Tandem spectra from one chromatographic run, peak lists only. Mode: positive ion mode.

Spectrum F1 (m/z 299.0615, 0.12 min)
# abundant (over 50%)
103.075	117.091	253.121	271.170
# less abundant (15 to 50%)
54.021	77.926	83.085	85.101	95.085	95.935	97.101	105.033	111.116	121.102	141.110	145.101	281.151

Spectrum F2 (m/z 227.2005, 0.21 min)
# abundant (over 50%)
227.199
# low abundance (up to 15%)
62.999	67.032	100.111	107.965	116.983	121.858	151.854	151.941	167.069	171.080	171.115	181.100	185.132	199.073	199.111	209.165

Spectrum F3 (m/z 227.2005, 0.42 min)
# abundant (over 50%)
227.200
# low abundance (up to 15%)
57.033	62.026	67.008	99.121	101.869	128.834	135.037	199.074	199.111	209.060	209.165

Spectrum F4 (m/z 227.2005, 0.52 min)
# abundant (over 50%)
227.200
# low abundance (up to 15%)
70.944	88.924	100.112	119.949	143.815	167.070	178.005	196.023	197.836	199.075	199.112	209.163

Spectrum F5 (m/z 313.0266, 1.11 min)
# abundant (over 50%)
233.069	313.025
# less abundant (15 to 50%)
251.079
# low abundance (up to 15%)
163.027	181.038	207.053	231.053	274.095

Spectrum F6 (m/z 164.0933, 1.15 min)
# abundant (over 50%)
164.092
# low abundance (up to 15%)
104.052	122.059	140.061	146.060	147.047

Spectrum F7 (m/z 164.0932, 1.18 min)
# abundant (over 50%)
164.093
# low abundance (up to 15%)
136.075	140.062	146.059

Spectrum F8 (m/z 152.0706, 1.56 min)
# abundant (over 50%)
152.070
# less abundant (15 to 50%)
110.059
# low abundance (up to 15%)
106.065	124.075	129.019	134.059

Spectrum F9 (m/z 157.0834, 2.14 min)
# abundant (over 50%)
157.085
# low abundance (up to 15%)
97.028	97.064	111.079	129.070	130.064	139.075	142.077	143.028	152.034

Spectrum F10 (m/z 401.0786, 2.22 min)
# abundant (over 50%)
321.121	401.077
# low abundance (up to 15%)
233.069	277.095	322.124

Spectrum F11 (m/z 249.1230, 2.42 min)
# abundant (over 50%)
249.121
# low abundance (up to 15%)
70.064	78.903	105.888	182.019	194.825	231.111	233.211	239.218	240.836

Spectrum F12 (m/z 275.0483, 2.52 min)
# abundant (over 50%)
275.047
# low abundance (up to 15%)
187.096

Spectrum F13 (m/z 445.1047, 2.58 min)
# abundant (over 50%)
365.147	445.104
# low abundance (up to 15%)
277.095	321.121	366.151

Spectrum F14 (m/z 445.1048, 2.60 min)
# abundant (over 50%)
365.147	445.103
# low abundance (up to 15%)
277.095	321.121	366.150

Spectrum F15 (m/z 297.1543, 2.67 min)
# abundant (over 50%)
237.123	251.139	279.135
# less abundant (15 to 50%)
101.060	115.075	116.079	175.087	265.121	269.092	279.171	290.178

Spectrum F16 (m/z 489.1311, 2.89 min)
# abundant (over 50%)
489.130
# less abundant (15 to 50%)
409.173
# low abundance (up to 15%)
233.069	251.080	277.095	321.121	365.147	410.177

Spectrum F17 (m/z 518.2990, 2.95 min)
# abundant (over 50%)
175.078
# less abundant (15 to 50%)
192.104
# low abundance (up to 15%)
115.074	127.122	191.898

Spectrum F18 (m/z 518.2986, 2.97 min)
# abundant (over 50%)
175.078
# less abundant (15 to 50%)
192.105
# low abundance (up to 15%)
55.997	68.978	100.908	113.015	148.039	154.143	174.803	194.957	199.046	283.998	291.143	348.332	349.180	471.128	511.118

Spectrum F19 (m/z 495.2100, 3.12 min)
# abundant (over 50%)
73.953	100.083	110.071	116.070	126.122	130.086	182.080	187.108	215.103	249.123	277.119	312.928	395.124
# less abundant (15 to 50%)
54.078	74.059	99.085	145.969	146.108	173.093	302.375	365.918

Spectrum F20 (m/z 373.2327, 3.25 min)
# abundant (over 50%)
89.059	101.059	133.085	355.130
# less abundant (15 to 50%)
135.091	214.107

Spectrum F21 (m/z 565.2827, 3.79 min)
# abundant (over 50%)
565.281

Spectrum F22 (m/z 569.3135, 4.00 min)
# abundant (over 50%)
569.312

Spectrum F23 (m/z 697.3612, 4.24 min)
# abundant (over 50%)
697.358
# low abundance (up to 15%)
697.461	697.507

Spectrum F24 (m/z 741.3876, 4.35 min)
# abundant (over 50%)
741.384

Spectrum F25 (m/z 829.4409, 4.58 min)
# abundant (over 50%)
829.436

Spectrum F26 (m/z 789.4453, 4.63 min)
# abundant (over 50%)
789.441
# low abundance (up to 15%)
789.565	789.622

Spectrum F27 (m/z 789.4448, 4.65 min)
# abundant (over 50%)
789.442

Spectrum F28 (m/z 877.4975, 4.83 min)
# abundant (over 50%)
877.494
# low abundance (up to 15%)
877.638	877.706

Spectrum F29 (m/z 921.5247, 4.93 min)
# abundant (over 50%)
921.520
# low abundance (up to 15%)
921.675	921.748

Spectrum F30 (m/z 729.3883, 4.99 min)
# abundant (over 50%)
729.385
# low abundance (up to 15%)
729.497	729.546

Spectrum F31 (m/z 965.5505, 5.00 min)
# abundant (over 50%)
965.546
# low abundance (up to 15%)
965.712	965.791

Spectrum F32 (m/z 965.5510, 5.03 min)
# abundant (over 50%)
965.546

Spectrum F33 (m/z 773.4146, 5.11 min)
# abundant (over 50%)
773.411

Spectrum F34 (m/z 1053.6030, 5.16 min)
# abundant (over 50%)
1053.597
# low abundance (up to 15%)
1053.786	1053.874

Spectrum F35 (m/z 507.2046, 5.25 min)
# abundant (over 50%)
507.202
# low abundance (up to 15%)
507.271

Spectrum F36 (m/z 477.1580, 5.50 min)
# abundant (over 50%)
477.225
# less abundant (15 to 50%)
477.156

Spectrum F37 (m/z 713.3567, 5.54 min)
# abundant (over 50%)
713.353

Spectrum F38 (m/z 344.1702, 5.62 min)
# abundant (over 50%)
116.070	137.059	144.065	176.091	284.148
# less abundant (15 to 50%)
99.043	109.064	141.090	158.081	252.122
# low abundance (up to 15%)
81.069	84.044	98.059	99.080	142.049	155.069	159.065	169.085	174.075	224.127	280.115	312.143

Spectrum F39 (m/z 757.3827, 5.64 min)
# abundant (over 50%)
757.378

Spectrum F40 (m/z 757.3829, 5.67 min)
# abundant (over 50%)
757.371

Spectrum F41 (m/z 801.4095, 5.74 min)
# abundant (over 50%)
801.402

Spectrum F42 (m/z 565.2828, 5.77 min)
# abundant (over 50%)
565.279
# low abundance (up to 15%)
565.209

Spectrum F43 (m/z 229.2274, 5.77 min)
# abundant (over 50%)
226.079	227.074	227.083
# less abundant (15 to 50%)
57.086	71.962	100.125	115.080	116.140	149.949	167.952	174.877	184.169	197.978	224.062

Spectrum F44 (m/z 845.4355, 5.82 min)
# abundant (over 50%)
845.428
# low abundance (up to 15%)
845.619

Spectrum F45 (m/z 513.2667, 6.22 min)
# abundant (over 50%)
513.265
# low abundance (up to 15%)
512.253

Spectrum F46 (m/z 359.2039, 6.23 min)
# abundant (over 50%)
359.201
# low abundance (up to 15%)
99.043	203.127	287.148

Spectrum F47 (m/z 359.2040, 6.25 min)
# abundant (over 50%)
359.203
# less abundant (15 to 50%)
359.166
# low abundance (up to 15%)
358.067	359.088

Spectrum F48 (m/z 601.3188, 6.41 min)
# abundant (over 50%)
601.316
# less abundant (15 to 50%)
600.304

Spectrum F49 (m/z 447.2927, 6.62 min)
# abundant (over 50%)
447.298
# less abundant (15 to 50%)
447.250
# low abundance (up to 15%)
446.281

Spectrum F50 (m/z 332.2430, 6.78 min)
# abundant (over 50%)
332.052	332.221
# less abundant (15 to 50%)
331.055	332.112	332.167
# low abundance (up to 15%)
331.109	332.255

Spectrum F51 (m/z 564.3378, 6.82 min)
# abundant (over 50%)
177.090
# low abundance (up to 15%)
55.963	79.922	89.059	124.999	133.084	159.079	200.128	211.063	219.771	250.084	263.708	279.786	399.793	490.902	543.316	546.206

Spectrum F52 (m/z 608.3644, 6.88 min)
# abundant (over 50%)
483.267
# less abundant (15 to 50%)
177.090	358.186	359.192	360.197	482.261	485.282
# low abundance (up to 15%)
70.985	79.917	86.934	90.090	168.100	180.100	192.142	193.055	302.155	308.232	316.169	357.179	445.101	484.277	567.286

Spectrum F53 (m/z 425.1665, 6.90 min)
# abundant (over 50%)
207.091
# less abundant (15 to 50%)
192.080	235.097
# low abundance (up to 15%)
115.075	156.076	173.065	180.080	190.065	193.085	208.094	236.100	295.107	296.110	301.165	323.102	324.105	378.274	379.275	392.188	393.134	393.189	425.163

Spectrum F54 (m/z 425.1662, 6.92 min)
# abundant (over 50%)
207.091
# less abundant (15 to 50%)
192.080	235.096	324.105	379.274	393.190
# low abundance (up to 15%)
301.165

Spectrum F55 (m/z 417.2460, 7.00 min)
# abundant (over 50%)
417.251
# less abundant (15 to 50%)
417.209

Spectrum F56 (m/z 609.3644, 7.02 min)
# abundant (over 50%)
484.280	485.281
# less abundant (15 to 50%)
359.195	360.199	609.357
# low abundance (up to 15%)
89.887	109.895	139.917	142.155	166.037	169.877	178.942	196.094	281.300	338.836	342.356	356.313	361.317	379.188

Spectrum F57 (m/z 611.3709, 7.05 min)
# abundant (over 50%)
486.285
# less abundant (15 to 50%)
360.198	361.201	485.282	611.372
# low abundance (up to 15%)
359.195	484.278

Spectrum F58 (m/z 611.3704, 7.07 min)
# abundant (over 50%)
486.285
# less abundant (15 to 50%)
360.198	361.201	485.282	611.370
# low abundance (up to 15%)
359.195	484.279

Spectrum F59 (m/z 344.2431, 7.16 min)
# abundant (over 50%)
344.244
# less abundant (15 to 50%)
99.044	109.101	127.111
# low abundance (up to 15%)
67.054	145.049	158.117	159.064	285.169

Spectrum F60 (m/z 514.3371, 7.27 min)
# abundant (over 50%)
389.208
# less abundant (15 to 50%)
373.211
# low abundance (up to 15%)
101.059	116.106	117.054	126.090	156.077	157.079	180.102	194.116	210.123	287.137	315.168	357.180	358.189	361.175	371.160	372.203	388.205	427.222	440.251	503.991

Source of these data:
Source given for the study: environmental samples
Acquired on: LTQ Orbitrap Elite
Site: Tijuana River
Material: seawater or river water
Method: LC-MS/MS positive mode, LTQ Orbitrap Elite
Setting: river water (Tijuana River)
Latitude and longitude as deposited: 32.55 N, 117.08 W
Extract: PPL solid-phase extraction
Study: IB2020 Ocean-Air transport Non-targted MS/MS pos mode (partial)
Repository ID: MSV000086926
